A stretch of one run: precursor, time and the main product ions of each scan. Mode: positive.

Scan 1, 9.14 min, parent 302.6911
DOMINANT: m/z 291.1837 / 291.6862 / 300.1865
INTERMEDIATE: m/z 250.1562 / 280.1790 / 288.6834 / 289.1812 / 300.6892
MINOR: m/z 101.0520 / 121.1003 / 133.0980 / 153.0783 / 162.9047 / 164.0809 / 170.9097 / 173.0800 / 174.1413 / 189.1608 / 191.1053 / 195.0306 / 205.1173 / 223.1313 / 225.0732 / 232.1475 / 243.0969 / 247.2384 / 251.1496 / 259.1563 / 266.1613 / 269.2256 / 279.9109 / 291.9156 / 292.1860 / 292.6982 / 293.6763 / 294.0193

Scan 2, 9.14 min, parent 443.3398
DOMINANT: m/z 97.0653 / 147.1090 / 155.0083 / 175.1518 / 183.0415 / 207.1800 / 398.3471 / 425.3474
INTERMEDIATE: m/z 97.0982 / 113.9747 / 135.1165 / 136.9305 / 139.0710 / 145.1011 / 149.1252 / 174.1072 / 177.1620 / 189.1638 / 190.1764 / 208.1796 / 246.9628 / 253.0422 / 255.2049 / 257.0239 / 313.2723 / 324.3629 / 341.1794 / 397.3425 / 404.8153 / 407.2706 / 409.4576 / 410.2411 / 415.3012 / 424.1583 / 424.2999 / 426.3282

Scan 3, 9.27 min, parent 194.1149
DOMINANT: m/z 194.1187
INTERMEDIATE: m/z 135.0434
MINOR: m/z 95.0883 / 116.9633 / 120.0406 / 133.9684 / 136.1088 / 150.9879 / 151.0307 / 153.9321 / 154.9628 / 155.9686 / 176.9795 / 177.0878

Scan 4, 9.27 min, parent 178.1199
DOMINANT: m/z 178.1188
INTERMEDIATE: m/z 119.0489 / 131.0004
MINOR: m/z 117.9317 / 135.9221 / 137.9240 / 149.0157 / 151.9849 / 153.9372 / 155.9711 / 159.9464 / 159.9713 / 167.0201 / 171.9391 / 172.9444 / 173.9457

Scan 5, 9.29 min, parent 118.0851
DOMINANT: m/z 118.0852
MINOR: m/z 107.0211

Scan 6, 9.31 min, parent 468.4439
DOMINANT: m/z 468.4396
INTERMEDIATE: m/z 368.3477
MINOR: m/z 95.0839 / 98.9815 / 135.0792 / 148.0596 / 158.9892 / 183.0425 / 204.9532 / 206.1837 / 267.2628 / 277.1360 / 311.3017 / 312.0097 / 312.2473 / 314.1320 / 328.3194 / 331.6679 / 337.0103 / 337.2882 / 339.2839 / 369.3481 / 373.2430 / 393.7501 / 400.6973 / 402.3388 / 404.1914 / 412.3880 / 423.2889 / 432.8823 / 439.2350 / 443.7930 / 444.2100 / 448.2741 / 456.2708 / 466.2484

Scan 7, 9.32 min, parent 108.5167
DOMINANT: m/z 98.5119
INTERMEDIATE: m/z 97.5131
MINOR: m/z 87.0049 / 89.5098 / 93.5206 / 99.9365 / 104.5261

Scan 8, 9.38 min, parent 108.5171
DOMINANT: m/z 87.0039 / 96.0091
INTERMEDIATE: m/z 77.9994 / 93.0227 / 98.0132

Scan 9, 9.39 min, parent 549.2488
DOMINANT: m/z 549.2495
INTERMEDIATE: m/z 184.0709 / 521.2597
MINOR: m/z 81.0315 / 95.0842 / 104.1075 / 124.9989 / 184.0362 / 204.0803 / 240.8623 / 262.9137 / 308.0851 / 315.0438 / 405.2043 / 419.1936 / 422.2058 / 426.8086 / 430.0133 / 433.2069 / 446.9530 / 452.7116 / 452.9974 / 456.2125 / 461.1595 / 461.1986 / 470.2151 / 479.2362 / 493.2563 / 514.0414 / 522.2570 / 525.8185 / 528.5045 / 534.2026 / 535.5145 / 540.2881 / 547.2993

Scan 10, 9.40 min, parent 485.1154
DOMINANT: m/z 485.1144
INTERMEDIATE: m/z 225.0503 / 340.1871
MINOR: m/z 95.0879 / 96.0848 / 138.0513 / 148.9983 / 168.0504 / 173.9952 / 181.0851 / 198.8975 / 199.0658 / 201.0524 / 226.0573 / 235.1729 / 238.9349 / 258.9544 / 272.1064 / 285.0235 / 311.3242 / 313.2685 / 330.8081 / 332.2557 / 339.2807 / 354.1284 / 366.8622 / 369.2030 / 378.8459 / 397.8764 / 420.7232 / 423.1566 / 429.7664 / 440.8458 / 464.1861 / 480.1026 / 483.4194

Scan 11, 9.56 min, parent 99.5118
DOMINANT: m/z 97.0087
INTERMEDIATE: m/z 87.0032 / 88.0064 / 88.0238 / 90.9469 / 96.0089

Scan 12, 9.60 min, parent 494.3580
DOMINANT: m/z 494.3636
INTERMEDIATE: m/z 155.0068 / 322.3429 / 340.3650
MINOR: m/z 84.0406 / 98.9835 / 99.1146 / 117.9618 / 142.0279 / 145.0614 / 168.0320 / 173.0128 / 184.0682 / 198.0673 / 229.0429 / 240.8027 / 270.9523 / 295.1935 / 308.2856 / 315.2010 / 319.2314 / 323.3555 / 341.8087 / 347.1394 / 357.2056 / 373.9214 / 375.2124 / 381.2816 / 390.3330 / 405.8060 / 407.0870 / 423.2368 / 424.2834 / 444.2703 / 447.1565 / 452.2905

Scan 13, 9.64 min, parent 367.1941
DOMINANT: m/z 367.1960
MINOR: m/z 127.0728 / 137.0609 / 142.0163 / 153.0876 / 161.1331 / 215.0712 / 236.8387 / 273.2521 / 275.0945 / 281.0934 / 303.0229 / 304.8676 / 310.8340 / 327.0154 / 329.2464 / 333.7657 / 345.1037 / 345.1851 / 357.2175 / 365.1197 / 365.1840

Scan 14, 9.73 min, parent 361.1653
DOMINANT: m/z 359.1651 / 361.1638
INTERMEDIATE: m/z 142.9924 / 167.0004 / 169.0643 / 176.9893 / 184.8811 / 185.0087 / 192.9904 / 193.0520 / 201.0061 / 201.0352 / 215.0209 / 219.0038 / 223.0220 / 224.9736 / 226.0452 / 229.0352 / 235.0239 / 237.0413 / 241.0294 / 290.8806 / 319.1236 / 358.7095
MINOR: m/z 153.0159 / 154.9910 / 158.9936 / 163.0002 / 170.9609 / 179.0334 / 181.0491 / 187.0012 / 205.0484 / 207.0664 / 225.0376 / 335.8819

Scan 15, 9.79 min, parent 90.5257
DOMINANT: m/z 87.0035 / 88.0038
INTERMEDIATE: m/z 79.0165 / 88.0239
MINOR: m/z 78.9974 / 82.9974 / 83.9949 / 89.0037

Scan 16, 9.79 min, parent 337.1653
DOMINANT: m/z 337.1642
MINOR: m/z 140.9814 / 145.0128 / 150.9994 / 153.0218 / 153.9727 / 154.9971 / 156.9924 / 157.0118 / 169.0157 / 174.1331 / 174.9888 / 176.9863 / 179.0397 / 181.0487 / 185.0095 / 185.0436 / 188.9826 / 189.0003 / 191.0001 / 191.0325 / 197.0665 / 200.9977 / 203.0183 / 204.9969 / 207.0661 / 209.0121 / 211.0210 / 217.0318 / 225.0405 / 226.0509 / 227.0603 / 228.0063 / 239.0433 / 292.2685 / 335.1669

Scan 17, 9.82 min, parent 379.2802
DOMINANT: m/z 379.2782
INTERMEDIATE: m/z 377.2653
MINOR: m/z 112.0376 / 155.0054 / 170.9807 / 174.9773 / 176.9871 / 197.8167 / 198.9771 / 199.0356 / 203.0185 / 216.0624 / 235.0231 / 235.0871 / 264.2635 / 278.0872 / 292.8372 / 304.0979 / 319.0284 / 322.7951 / 333.2083 / 334.1413 / 335.1516 / 336.8784 / 337.1675 / 337.2071 / 338.1037 / 338.1681 / 338.2059 / 339.1093 / 339.1565 / 339.9872 / 354.1715 / 355.1660 / 356.2154 / 356.9654

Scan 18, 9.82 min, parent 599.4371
DOMINANT: m/z 337.2032
INTERMEDIATE: m/z 319.1904 / 338.2042
MINOR: m/z 81.0702 / 145.0835 / 165.1237 / 181.0190 / 204.0592 / 219.0826 / 233.0760 / 251.0203 / 265.1101 / 266.9997 / 283.1143 / 301.0221 / 319.1437 / 320.1912 / 323.1898 / 325.2061 / 336.1616 / 338.1426 / 339.2051 / 340.2048 / 341.1993 / 355.2159 / 356.2177 / 360.2204 / 368.1872 / 415.0626 / 428.9874 / 483.1136 / 554.1749 / 557.2964 / 593.8203 / 597.2350 / 599.4317

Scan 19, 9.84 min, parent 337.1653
DOMINANT: m/z 337.1645
INTERMEDIATE: m/z 189.0028 / 225.0358
MINOR: m/z 125.9989 / 137.0576 / 140.9838 / 142.9957 / 144.9932 / 148.9671 / 154.0023 / 165.0180 / 171.0358 / 174.9879 / 181.0539 / 185.0109 / 197.0239 / 197.0475 / 198.1309 / 198.9983 / 199.0635 / 201.0112 / 213.0194 / 216.1425 / 223.0221 / 225.0704 / 227.0403 / 235.1044 / 239.0534 / 255.0697 / 257.0656 / 267.0787 / 268.0965 / 269.1312 / 274.8203 / 319.1958 / 335.2179

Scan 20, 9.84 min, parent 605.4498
DOMINANT: m/z 325.2113
MINOR: m/z 121.1046 / 154.0021 / 154.9375 / 172.0334 / 196.9429 / 199.1682 / 283.0372 / 288.2394 / 296.2139 / 309.9088 / 311.2220 / 314.2742 / 322.1996 / 326.2234 / 335.2367 / 337.2016 / 341.1894 / 359.7298 / 377.2552 / 381.0602 / 386.1900 / 413.1768 / 464.8253 / 518.0162 / 521.2643 / 547.7393 / 557.4017 / 561.1553 / 563.3323 / 566.4635 / 585.3071 / 603.3229 / 603.4240 / 603.5443 / 603.6658

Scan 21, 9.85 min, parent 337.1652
DOMINANT: m/z 337.1623
INTERMEDIATE: m/z 143.0520 / 172.9753 / 173.1305 / 189.0056 / 191.0007 / 199.0041 / 207.0898
MINOR: m/z 115.0383 / 135.0013 / 159.0295 / 165.0500 / 169.0153 / 170.9862 / 171.0746 / 177.0179 / 178.9804 / 180.0733 / 185.0083 / 186.9760 / 187.9999 / 199.1022 / 200.0576 / 209.0114 / 217.0216 / 218.8909 / 233.0833 / 236.9095 / 237.0547 / 241.0734 / 244.2302 / 265.0718 / 315.8503 / 321.2879 / 321.9047 / 328.3916

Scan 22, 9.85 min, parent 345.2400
DOMINANT: m/z 345.2363
MINOR: m/z 133.9267 / 151.0942 / 184.0723 / 226.8997 / 237.1909 / 249.8807 / 258.1416 / 273.1389 / 284.8152 / 303.9126 / 328.3020 / 329.2349 / 343.1643 / 343.1872

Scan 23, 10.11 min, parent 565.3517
DOMINANT: m/z 145.0857
INTERMEDIATE: m/z 155.0103
MINOR: m/z 87.0435 / 137.0589 / 146.0891 / 147.0889 / 151.1446 / 155.1068 / 161.1246 / 217.1942 / 218.9194 / 225.0546 / 227.1820 / 253.2151 / 263.2270 / 268.9463 / 271.2153 / 279.0674 / 281.0811 / 281.2497 / 299.0683 / 311.1912 / 321.1247 / 379.7271 / 415.3629 / 423.7926 / 425.1883 / 456.2129 / 464.3189 / 481.2742 / 501.9431 / 507.2246 / 547.3268 / 548.3328 / 549.3367 / 562.2132

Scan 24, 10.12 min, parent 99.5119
DOMINANT: m/z 88.0051 / 97.0075
INTERMEDIATE: m/z 92.0048 / 97.0272 / 98.0055

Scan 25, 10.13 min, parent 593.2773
DOMINANT: m/z 593.2773
INTERMEDIATE: m/z 591.4598
MINOR: m/z 137.0538 / 146.0629 / 199.1319 / 219.9731 / 223.0540 / 264.7091 / 272.1212 / 278.9298 / 284.8447 / 351.2205 / 389.3379 / 426.3147 / 431.1880 / 432.1959 / 433.1933 / 460.2139 / 471.2150 / 480.6891 / 488.2532 / 491.2467 / 505.2209 / 506.2253 / 507.2403 / 514.0862 / 533.2113 / 533.2547 / 540.1434 / 549.0832 / 562.2663 / 564.2458 / 565.2308 / 565.2662 / 577.3482 / 590.3262

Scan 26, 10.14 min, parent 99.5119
DOMINANT: m/z 97.0083 / 99.5123
INTERMEDIATE: m/z 88.0051 / 88.5078 / 88.5185 / 90.5076
MINOR: m/z 86.1245 / 89.6053 / 91.5052 / 97.5090

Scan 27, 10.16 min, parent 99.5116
DOMINANT: m/z 97.0082
INTERMEDIATE: m/z 88.0036 / 97.0304 / 98.0047

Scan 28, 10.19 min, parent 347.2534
DOMINANT: m/z 126.9679 / 131.0007 / 149.0264 / 173.9231 / 213.0151 / 217.1925 / 246.8980 / 251.0431 / 261.2081 / 264.8123 / 278.9042 / 278.9758 / 281.8652 / 285.8587 / 332.1842 / 345.2606
INTERMEDIATE: m/z 162.8697

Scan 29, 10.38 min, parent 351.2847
DOMINANT: m/z 351.2853
INTERMEDIATE: m/z 349.2723
MINOR: m/z 109.0917 / 112.1207 / 124.9928 / 139.1196 / 153.9387 / 154.0379 / 170.8782 / 184.0737 / 241.9020 / 264.8222 / 283.1057 / 291.2294 / 293.2017 / 294.0685 / 296.8846 / 303.0451 / 311.9840 / 331.3010 / 349.1950

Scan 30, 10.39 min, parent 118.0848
DOMINANT: m/z 118.0856
MINOR: m/z 112.9521

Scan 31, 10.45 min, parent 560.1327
DOMINANT: m/z 560.1313
MINOR: m/z 89.0590 / 91.0555 / 107.0909 / 114.0643 / 126.0633 / 166.0580 / 214.9649 / 223.0566 / 223.2244 / 224.0582 / 225.0623 / 229.0333 / 230.9404 / 246.2294 / 254.8443 / 258.7602 / 272.8242 / 281.7503 / 300.0591 / 302.0582 / 303.0467 / 320.3302 / 356.0697 / 373.1057 / 374.0830 / 374.8792 / 383.2345 / 391.4830 / 412.9332 / 427.2616 / 439.0879 / 447.1413 / 502.6767 / 522.1611 / 558.3065

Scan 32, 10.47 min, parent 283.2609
DOMINANT: m/z 135.1189 / 140.0712 / 193.8846 / 213.8945 / 232.9073 / 261.8965
INTERMEDIATE: m/z 97.0654 / 121.1049 / 157.1765 / 175.1122 / 199.8691 / 210.8812 / 215.8856 / 233.8968 / 237.2152 / 247.8759 / 262.1667 / 265.2419 / 279.9028

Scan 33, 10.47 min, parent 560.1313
DOMINANT: m/z 560.1317
INTERMEDIATE: m/z 226.0611 / 372.1055 / 375.1037
MINOR: m/z 164.0134 / 182.9817 / 185.1671 / 223.0628 / 224.0601 / 238.1159 / 258.0363 / 267.0199 / 281.0480 / 283.0388 / 289.1779 / 296.9784 / 300.0636 / 317.9418 / 321.0085 / 354.0147 / 357.0555 / 357.1166 / 373.0974 / 374.1046 / 403.0732 / 422.3071 / 427.1795 / 437.3075 / 447.1254 / 495.3459 / 503.3396 / 515.0494 / 539.2991 / 545.4045 / 557.3212 / 557.4004

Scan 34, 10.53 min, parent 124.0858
DOMINANT: m/z 124.0847
MINOR: m/z 84.0409

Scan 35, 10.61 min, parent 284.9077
DOMINANT: m/z 80.9478 / 118.9652 / 127.1414 / 130.1242 / 175.0819 / 216.9156 / 220.8695 / 233.8968 / 243.1312 / 261.8918 / 283.2588
INTERMEDIATE: m/z 102.0889 / 116.9727 / 121.0971 / 145.9562 / 168.0368 / 174.8986 / 189.0043 / 202.8726 / 204.9412 / 210.8779 / 228.8964 / 230.8608 / 242.2415 / 243.8782 / 244.8746 / 247.2351 / 253.1849 / 256.8843 / 265.2477 / 281.8873 / 283.1474 / 283.2152

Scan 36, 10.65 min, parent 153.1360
DOMINANT: m/z 153.1379
INTERMEDIATE: m/z 153.0581 / 153.1026
MINOR: m/z 152.0803 / 152.1140

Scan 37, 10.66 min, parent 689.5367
DOMINANT: m/z 297.2393 / 357.2774
INTERMEDIATE: m/z 149.1365 / 163.1456 / 173.1238 / 184.0713 / 198.8982 / 279.2296 / 299.2580 / 315.2511 / 333.2753 / 358.2886 / 671.5139 / 686.4421
MINOR: m/z 86.0957 / 119.0823 / 121.0871 / 123.0725 / 147.1188 / 165.1254 / 215.1720 / 241.2661 / 261.2212 / 297.1021 / 297.9053 / 312.2372 / 316.2569 / 340.2630 / 358.1767 / 523.8594 / 620.7628 / 648.6490 / 653.5080 / 686.6761 / 686.8015 / 687.4871

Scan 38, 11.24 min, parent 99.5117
DOMINANT: m/z 97.0103
INTERMEDIATE: m/z 79.0025 / 87.9891 / 88.0054 / 89.0024

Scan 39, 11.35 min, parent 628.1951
DOMINANT: m/z 371.0992
INTERMEDIATE: m/z 223.0621 / 225.0414 / 285.0090 / 299.0593 / 355.0673 / 356.0688 / 372.0987 / 445.1157
MINOR: m/z 149.0475 / 167.0529 / 168.0556 / 207.0316 / 224.0652 / 226.0395 / 227.0357 / 266.9977 / 281.0489 / 283.0305 / 286.0087 / 297.0829 / 298.0811 / 300.0593 / 301.0565 / 303.0183 / 341.0172 / 357.0622 / 358.0651 / 359.0270 / 361.0350 / 373.1019 / 374.0923 / 429.0851 / 430.0851 / 446.1164 / 448.1321

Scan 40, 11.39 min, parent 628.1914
DOMINANT: m/z 223.0602 / 285.0084 / 299.0617 / 355.0663 / 371.1006 / 372.0992 / 445.1254
INTERMEDIATE: m/z 147.0640 / 225.0423 / 241.0757 / 281.0508 / 297.0741 / 356.0699 / 357.0758 / 359.0175 / 371.0662 / 373.0923 / 389.1152 / 430.1172 / 625.3763 / 626.4501
MINOR: m/z 123.0428 / 207.0279 / 269.2357 / 270.9783 / 298.0821 / 299.0166 / 300.0598 / 373.0125 / 376.6767 / 428.1157 / 436.3343 / 550.3347 / 577.8276 / 625.4383 / 625.8886

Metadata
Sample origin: Mus musculus
Instrument: maXis
Preparation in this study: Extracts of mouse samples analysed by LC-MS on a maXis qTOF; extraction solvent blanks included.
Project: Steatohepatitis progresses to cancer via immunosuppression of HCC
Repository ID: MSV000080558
